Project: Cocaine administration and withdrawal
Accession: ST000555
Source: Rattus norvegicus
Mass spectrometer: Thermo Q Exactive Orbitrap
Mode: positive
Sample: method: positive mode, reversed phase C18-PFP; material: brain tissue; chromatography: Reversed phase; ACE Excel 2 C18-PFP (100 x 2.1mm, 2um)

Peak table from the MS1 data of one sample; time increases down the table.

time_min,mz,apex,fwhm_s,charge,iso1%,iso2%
3.12,726.7,1.2e5,2,1,33,-
3.12,649.2,1.1e5,2,-,-,-
3.12,795.2,1.1e5,4,1,46,-
3.12,684.4,1.0e5,3,-,-,-
3.12,763.4,7.4e4,4,-,-,-
3.12,993.2,6.7e4,2,1,47,-
3.12,752.9,6.1e4,5,-,-,-
3.12,648.2,4.8e4,2,-,-,-
3.12,617.5,4.4e4,4,-,-,-
3.12,747.9,4.4e4,4,-,-,-
3.12,825.6,3.7e4,4,-,-,-
3.12,908.4,3.4e4,2,-,-,-
3.12,684.9,3.4e4,6,-,-,-
3.12,767.6,3.4e4,6,-,-,-
3.12,346.2,3.1e4,4,-,-,-
3.12,506.3,3.0e4,5,-,-,-
3.13,293.2,1.0e5,2,1,27,11
3.13,855.1,6.7e4,4,-,-,-
3.13,564.9,5.7e4,3,-,-,-
3.13,841.5,4.9e4,3,-,-,-
3.13,188.1,4.8e4,5,-,-,-
3.13,925.7,4.1e4,4,1,83,-
3.13,772.4,3.7e4,2,-,-,-
3.13,780.0,3.2e4,7,-,-,-
3.13,793.3,2.9e4,5,1,76,-
3.13,569.6,2.9e4,3,-,-,-
3.13,564.0,5.3e4,3,-,-,-
3.13,759.8,4.5e4,4,-,-,-
3.13,707.9,4.4e4,3,-,-,-
3.13,636.8,4.3e4,7,-,-,-
3.13,782.5,3.9e4,4,-,-,-
3.13,568.7,3.8e4,3,-,-,-
3.13,849.8,3.7e4,2,-,-,-
3.13,708.5,3.0e4,7,-,-,-
3.13,843.8,3.0e4,2,-,-,-
3.14,596.9,8.3e4,3,1,43,-
3.14,694.8,7.6e4,4,-,-,-
3.14,561.5,3.5e4,3,-,-,-
3.15,594.4,6.3e4,2,-,-,-
3.15,228.1,4.2e4,3,-,-,-
3.15,771.5,4.1e4,7,-,-,-
3.15,679.6,3.5e4,2,-,-,-
3.15,728.2,2.8e4,6,-,-,-
3.16,959.5,7.6e4,3,1,70,-
3.16,748.8,5.2e4,5,-,-,-
3.16,847.8,3.9e4,6,1,73,-
3.16,830.0,3.7e4,3,-,-,-
3.16,307.4,2.9e4,3,-,-,-
3.16,330.0,2.8e4,6,-,-,-
3.16,145.2,9.5e4,19,-,-,-
3.16,769.7,8.1e4,3,-,-,-
3.16,736.2,7.0e4,3,-,-,-
3.16,754.6,4.3e4,3,-,-,-
3.16,584.7,4.0e4,2,-,-,-
3.16,176.1,3.3e4,22,-,-,-
3.16,360.2,2.9e4,2,-,-,-
3.16,216.2,2.9e4,5,-,-,-
3.17,736.7,1.0e5,3,-,-,-
3.17,661.6,3.4e4,4,-,-,-
3.17,359.3,3.1e4,3,-,-,-
3.17,688.4,2.9e4,4,-,-,-
3.17,606.9,2.8e4,3,-,-,-
3.18,503.3,4.2e4,2,1,32,-
3.18,623.3,3.5e4,3,-,-,-
3.18,525.4,3.0e4,2,-,-,-
3.18,195.2,9.1e4,20,-,-,-
3.18,588.5,4.0e4,4,-,-,-
3.18,791.7,3.6e4,5,-,-,-
3.18,378.1,3.4e4,2,-,-,-
3.18,881.0,3.2e4,3,-,-,-
3.18,804.5,3.1e4,5,-,-,-
3.18,961.3,3.0e4,3,-,-,-
3.19,588.0,1.2e5,3,-,-,-
3.19,785.4,9.5e4,2,1,43,30
3.19,159.1,5.6e4,3,-,-,-
3.19,815.9,5.1e4,3,-,-,-
3.19,362.2,4.4e4,3,-,-,-
3.19,881.4,4.3e4,6,1,72,-
3.19,792.1,4.2e4,4,-,-,-
3.19,361.1,4.1e4,3,-,-,-
3.19,582.7,4.1e4,7,-,-,-
3.19,313.1,3.8e4,3,-,-,-
3.19,915.2,3.5e4,3,-,-,-
3.19,784.6,3.2e4,5,-,-,-
3.20,583.2,1.1e5,3,-,-,-
3.20,612.2,4.3e4,4,1,33,-
3.20,647.7,3.6e4,3,-,-,-
3.20,692.4,3.6e4,4,1,51,-
3.20,874.1,3.3e4,4,-,-,-
3.20,232.1,3.2e4,7,-,-,-
3.20,758.4,3.2e4,4,-,-,-
3.20,729.8,3.0e4,3,-,-,-
3.20,370.3,2.9e4,3,-,-,-
3.21,601.7,1.1e5,3,-,-,-
3.21,770.6,9.2e4,3,-,-,-
3.21,762.8,7.7e4,3,1,70,-
3.21,621.3,3.4e4,4,-,-,-
3.21,672.2,3.1e4,3,-,-,-
3.21,250.1,3.0e4,2,-,-,-
3.21,698.3,5.9e4,3,1,54,-
3.21,495.3,5.5e4,3,-,-,-
3.21,923.6,5.3e4,2,-,-,-
3.21,672.5,5.2e4,3,-,-,-
3.21,496.3,4.2e4,2,-,-,-
3.21,911.5,3.6e4,3,-,-,-
3.21,905.5,2.9e4,5,-,-,-
3.21,809.3,2.8e4,4,1,73,-
3.21,497.2,2.8e4,3,-,-,-
3.22,599.3,1.2e5,3,-,-,-
3.22,704.5,5.7e4,3,1,42,-
3.22,897.9,4.1e4,5,-,-,-
3.22,723.7,3.8e4,7,-,-,-
3.22,912.1,3.3e4,5,1,46,-
3.22,709.9,3.2e4,3,-,-,-
3.22,665.1,3.2e4,2,-,-,-
3.22,720.7,3.0e4,3,-,-,-
3.22,780.7,2.9e4,4,-,-,-
3.23,892.8,9.3e4,3,1,32,-
3.23,315.2,6.7e4,2,-,-,-
3.23,714.4,4.8e4,3,-,-,-
3.23,718.4,4.6e4,2,-,-,-
3.23,726.9,4.1e4,3,-,-,-
3.23,162.0,3.9e4,20,-,-,-
3.23,316.2,3.3e4,3,-,-,-
3.23,607.3,3.1e4,2,-,-,-
3.23,222.1,2.9e4,12,-,-,-
3.23,791.2,5.7e4,4,1,33,-
3.23,668.8,5.1e4,3,-,-,-
3.23,774.2,3.0e4,2,-,-,-
3.23,633.0,3.0e4,3,-,-,-
3.23,733.3,2.9e4,5,-,-,-
3.24,994.6,1.1e5,3,1,72,11
3.24,664.2,4.2e4,4,-,-,-
3.24,328.3,3.0e4,4,-,-,-
3.24,193.3,2.9e4,3,-,-,-
3.25,194.1,9.6e4,3,-,-,-
3.25,177.0,4.7e4,7,-,-,-
3.25,638.4,3.1e4,3,1,60,-
3.26,192.1,7.1e4,3,-,-,-
3.26,860.5,4.7e4,3,-,-,-
3.26,248.0,1.1e5,2,-,-,-
3.26,741.6,8.8e4,3,-,-,-
3.26,903.2,7.5e4,3,1,36,-
3.26,763.9,4.1e4,3,-,-,-
3.26,247.4,3.6e4,3,-,-,-
3.26,80.3,3.5e4,21,-,-,-
3.26,888.5,3.2e4,2,-,-,-
3.27,547.1,4.2e4,3,-,-,-
3.27,759.3,4.0e4,3,-,-,-
3.27,744.2,3.4e4,4,-,-,-
3.27,764.6,3.0e4,8,-,-,-
3.28,569.4,4.1e4,2,1,27,-
3.28,998.4,3.1e4,2,-,-,-
3.28,798.1,6.4e4,3,1,31,-
3.28,462.3,5.7e4,2,-,-,-
3.28,638.7,4.4e4,2,-,-,-
3.28,463.4,3.8e4,2,-,-,-
3.30,301.1,4.6e4,3,-,-,-
3.31,914.2,4.2e4,3,-,-,-
3.31,300.2,3.4e4,3,-,-,-
3.31,173.0,6.0e4,23,-,-,-
3.31,794.5,5.8e4,4,1,48,-
3.31,782.3,5.6e4,2,-,-,-
3.31,783.0,4.9e4,2,-,-,-
3.31,846.4,4.6e4,3,1,51,-
3.32,214.0,9.9e4,4,-,-,-
3.32,818.3,5.0e4,3,-,-,-
3.32,682.4,4.6e4,3,-,-,-
3.32,813.9,3.9e4,4,-,-,-
3.32,280.2,3.7e4,4,-,-,-
3.33,197.0,1.1e5,5,-,-,-
3.33,702.6,7.0e4,2,-,-,-
3.33,967.3,6.7e4,1,-,-,-
3.33,925.1,5.7e4,3,-,-,-
3.33,701.3,5.2e4,3,-,-,-
3.33,350.2,4.1e4,3,1,25,-
3.33,875.9,3.1e4,7,1,82,-
3.34,707.2,6.8e4,2,-,-,-
3.34,839.1,5.2e4,4,-,-,-
3.34,924.2,4.7e4,3,-,-,-
3.34,175.0,3.6e4,19,-,-,-
3.34,683.4,3.4e4,2,-,-,-
3.34,645.2,7.7e4,2,1,26,-
3.34,753.0,6.1e4,5,-,-,-
3.34,859.8,5.5e4,4,-,-,-
3.34,838.9,4.6e4,4,1,62,-
3.34,896.5,3.4e4,3,1,60,-
3.35,948.3,3.7e4,2,1,70,-
3.35,761.8,3.2e4,4,-,-,-
3.35,913.8,2.8e4,3,-,-,-
3.35,874.7,2.8e4,4,-,-,-
3.36,795.0,3.8e4,2,-,-,-
3.37,313.2,9.9e4,3,-,-,-
3.37,314.1,4.4e4,2,-,-,-
3.37,791.0,4.1e4,2,-,-,-
3.37,292.2,3.5e4,3,-,-,-
3.37,816.8,1.1e5,4,1,64,-
3.37,184.1,9.1e4,3,-,-,-
3.37,828.3,3.7e4,3,-,-,-
3.37,888.4,3.4e4,3,1,86,-
3.38,757.6,4.8e4,4,-,-,-
3.38,546.8,4.1e4,2,-,-,-
3.38,244.1,3.6e4,3,-,-,-
3.38,615.8,2.8e4,8,-,-,-
3.39,791.4,4.2e4,3,-,-,-
3.39,206.9,3.2e4,18,-,-,-
3.39,834.4,3.1e4,5,-,-,-
3.39,831.0,5.6e4,2,-,-,-
3.39,355.1,3.8e4,3,-,-,-
3.40,247.1,1.2e5,3,1,19,-
3.40,264.0,6.9e4,4,-,-,-
3.40,469.3,5.8e4,3,-,-,-
3.40,996.8,5.3e4,2,-,-,-
3.40,372.3,4.4e4,3,-,-,-
3.40,831.6,3.6e4,5,-,-,-
3.40,918.8,3.5e4,3,1,49,-
3.40,92.3,3.4e4,24,-,-,-
3.40,726.4,3.1e4,4,-,-,-
3.41,201.0,4.6e4,24,-,-,-
3.41,923.0,3.7e4,2,-,-,-
3.41,933.2,3.6e4,4,-,-,-
3.42,697.1,1.2e5,3,1,18,-
3.42,870.9,1.0e5,3,1,75,-
3.42,953.3,4.5e4,3,-,-,-
3.42,638.5,3.1e4,6,-,-,-
3.42,871.4,1.1e5,4,-,-,-
3.42,208.1,4.4e4,4,-,-,-
3.42,725.5,3.0e4,2,-,-,-
3.42,929.2,2.9e4,2,-,-,-
3.43,130.2,1.0e5,2,-,-,-
3.43,976.2,3.3e4,2,-,-,-
3.43,804.5,3.0e4,2,1,72,-
3.43,935.7,2.9e4,3,-,-,-
3.44,166.2,9.3e4,3,-,-,-
3.44,870.4,4.0e4,3,-,-,-
3.44,719.5,3.7e4,6,1,45,-
3.44,746.2,3.6e4,5,-,-,-
3.44,337.5,3.5e4,3,-,-,-
3.44,310.0,3.5e4,4,-,-,-
3.44,729.1,3.3e4,5,-,-,-
3.44,930.1,3.1e4,2,-,-,-
3.44,326.8,2.8e4,4,-,-,-
3.44,652.3,1.1e5,2,1,36,-
3.44,335.2,6.7e4,3,1,33,-
3.44,605.9,5.8e4,3,-,-,-
3.44,748.6,5.7e4,3,-,-,-
3.44,776.3,5.4e4,3,-,-,-
3.44,733.4,4.5e4,2,-,-,-
3.44,450.8,4.4e4,3,-,-,-
3.44,427.2,3.9e4,4,-,-,-
3.44,746.9,2.8e4,4,-,-,-
3.45,657.5,1.3e5,2,-,-,-
3.45,448.0,1.2e5,4,-,-,-
3.45,603.8,9.5e4,3,-,-,-
3.45,446.9,8.8e4,4,-,-,-
3.45,423.2,8.7e4,3,-,-,-
3.45,449.9,8.3e4,3,-,-,-
3.45,298.0,7.8e4,3,-,-,-
3.45,134.2,5.5e4,4,-,-,-
3.45,600.9,4.2e4,2,-,-,-
3.45,314.1,4.1e4,6,-,-,-
3.45,352.2,3.8e4,3,-,-,-
3.45,580.1,3.8e4,3,-,-,-
3.45,318.1,3.7e4,4,-,-,-
3.45,992.4,3.3e4,3,-,-,-
3.45,709.9,3.3e4,2,-,-,-
3.45,451.8,3.1e4,2,-,-,-
3.45,917.8,3.1e4,3,-,-,-
3.45,755.6,2.8e4,3,-,-,-
3.45,358.5,2.8e4,6,-,-,-
3.45,241.1,2.8e4,4,-,-,-
3.46,767.2,1.2e5,2,1,24,-
3.46,136.2,9.9e4,3,-,-,-
3.46,604.9,8.4e4,3,-,-,-
3.46,331.0,7.7e4,2,-,-,-
3.46,708.4,7.4e4,5,-,-,-
3.46,315.0,7.2e4,5,-,-,-
3.46,606.9,6.8e4,3,-,-,-
3.46,415.2,5.3e4,3,-,-,-
3.46,312.0,5.2e4,3,-,-,-
3.46,738.3,5.1e4,3,-,-,-
3.46,316.0,5.0e4,4,-,-,-
3.46,739.6,4.6e4,3,-,-,-
3.46,434.8,4.6e4,2,-,-,-
3.46,424.2,4.5e4,4,-,-,-
3.46,768.0,4.5e4,3,-,-,-
3.46,758.4,4.4e4,3,-,-,-
3.46,607.6,4.3e4,3,-,-,-
3.46,848.1,4.0e4,2,-,-,-
3.46,958.7,3.5e4,6,-,-,-
3.46,774.4,3.4e4,2,-,-,-
3.46,417.2,3.4e4,3,-,-,-
3.46,563.1,3.3e4,3,1,58,-
3.46,468.5,3.3e4,6,-,-,-
3.46,240.1,3.3e4,3,-,-,-
3.46,296.2,3.2e4,2,-,-,-
3.46,249.3,3.2e4,5,-,-,-
3.46,832.7,3.1e4,8,-,-,-
3.46,270.1,3.1e4,3,-,-,-
3.46,592.6,2.9e4,4,-,-,-
3.46,750.3,2.8e4,2,-,-,-
3.47,255.2,1.1e5,2,-,-,-
3.47,602.9,1.1e5,3,-,-,-
3.47,359.2,9.1e4,2,-,-,-
3.47,179.3,8.7e4,3,-,-,-
3.47,202.1,8.5e4,4,-,-,-
3.47,884.4,7.6e4,4,-,-,-
3.47,382.0,7.6e4,2,-,-,-
3.47,599.9,6.0e4,4,-,-,-
3.47,593.0,5.8e4,4,-,-,-
3.47,737.0,5.7e4,3,-,-,-
3.47,607.9,5.5e4,3,1,40,-
3.47,133.2,5.0e4,6,-,-,-
3.47,376.3,4.9e4,5,-,-,-
3.47,425.2,4.9e4,3,-,-,-
3.47,579.1,4.7e4,3,-,-,-
3.47,784.2,4.4e4,3,-,-,-
3.47,924.6,4.3e4,4,-,-,-
3.47,841.4,4.3e4,4,-,-,-
3.47,601.9,4.0e4,3,-,-,-
3.47,256.2,3.7e4,3,-,-,-
3.47,436.9,3.7e4,3,-,-,-
3.47,815.8,3.6e4,3,-,-,-
3.47,783.3,3.6e4,2,-,-,-
3.47,760.0,3.5e4,4,-,-,-
3.47,953.0,3.5e4,3,-,-,-
3.47,775.5,3.5e4,3,-,-,-
3.47,843.8,3.5e4,3,1,75,-
3.47,741.5,3.3e4,7,1,69,-
3.47,835.2,3.2e4,2,-,-,-
3.47,745.0,3.2e4,4,-,-,-
3.47,332.0,3.2e4,6,-,-,-
3.47,611.0,3.1e4,3,1,60,-
3.47,445.9,1.1e5,4,-,-,-
3.47,708.8,6.5e4,5,-,-,-
3.47,445.0,5.7e4,4,-,-,-
3.47,215.1,4.7e4,4,-,-,-
3.47,776.9,3.7e4,7,-,-,-
3.48,849.9,1.3e5,5,1,57,-
3.49,920.8,5.8e4,3,-,-,-
3.49,329.6,4.8e4,6,-,-,-
3.49,289.1,4.6e4,3,-,-,-
3.49,95.1,4.4e4,6,-,-,-
3.49,888.5,2.8e4,3,-,-,-
3.49,214.0,9.2e4,3,-,-,-
3.49,691.1,5.6e4,4,1,59,-
3.49,117.2,4.5e4,3,-,-,-
3.49,140.2,2.8e4,3,-,-,-
3.50,812.5,3.6e4,2,-,-,-
3.50,188.0,3.6e4,12,-,-,-
3.51,186.1,1.3e5,12,-,-,-
3.51,218.0,5.2e4,6,-,-,-
3.51,710.5,4.3e4,4,1,59,-
3.51,260.1,3.5e4,5,-,-,-
3.51,718.8,3.4e4,3,-,-,-
3.51,682.3,3.1e4,3,-,-,-
3.52,686.0,3.7e4,3,-,-,-
3.52,359.5,3.2e4,3,-,-,-
3.52,389.3,1.2e5,2,-,-,-
3.52,696.4,8.7e4,2,1,41,19
3.52,390.3,8.1e4,2,1,33,-
3.52,348.7,7.1e4,2,-,-,-
3.52,340.2,3.8e4,3,-,-,-
3.53,226.1,3.0e4,5,-,-,-
3.54,416.3,4.7e4,2,-,-,-
3.54,208.1,4.6e4,4,-,-,-
3.54,399.3,3.5e4,2,-,-,-
3.54,287.1,3.0e4,3,-,-,-
3.54,916.0,2.9e4,3,-,-,-
3.54,812.2,2.9e4,3,-,-,-
3.55,842.1,3.9e4,5,-,-,-
3.56,343.1,9.1e4,2,1,36,-
3.56,346.2,2.9e4,3,-,-,-
3.56,347.3,2.9e4,3,-,-,-
3.56,306.1,8.3e4,3,1,16,-
3.56,224.1,4.8e4,9,-,-,-
3.56,852.6,3.6e4,1,-,-,-
3.56,221.0,3.1e4,3,-,-,-
3.57,771.0,2.9e4,3,-,-,-
3.58,304.2,4.5e4,3,1,34,-
3.58,806.8,4.5e4,4,-,-,-
3.58,807.5,4.2e4,4,1,44,-
3.58,688.5,3.7e4,4,-,-,-
3.59,853.1,1.3e5,3,1,31,-
3.59,740.4,6.8e4,3,1,43,14
3.59,370.7,6.3e4,3,-,-,-
3.59,824.7,4.9e4,6,1,32,-
3.59,362.3,4.7e4,2,-,-,-
3.59,870.8,3.8e4,3,1,66,-
3.59,174.2,3.5e4,21,-,-,-
3.59,318.2,3.4e4,2,-,-,-
3.59,935.8,3.0e4,4,-,-,-
3.59,833.4,2.9e4,3,-,-,-
3.59,145.2,1.0e5,59,-,-,-
3.59,832.0,8.7e4,2,-,-,-
3.59,371.0,7.5e4,3,-,-,-
3.59,884.8,6.6e4,3,-,-,-
3.59,693.7,6.0e4,4,1,45,-
3.59,920.8,6.0e4,2,-,-,-
3.59,959.7,5.6e4,2,-,-,-
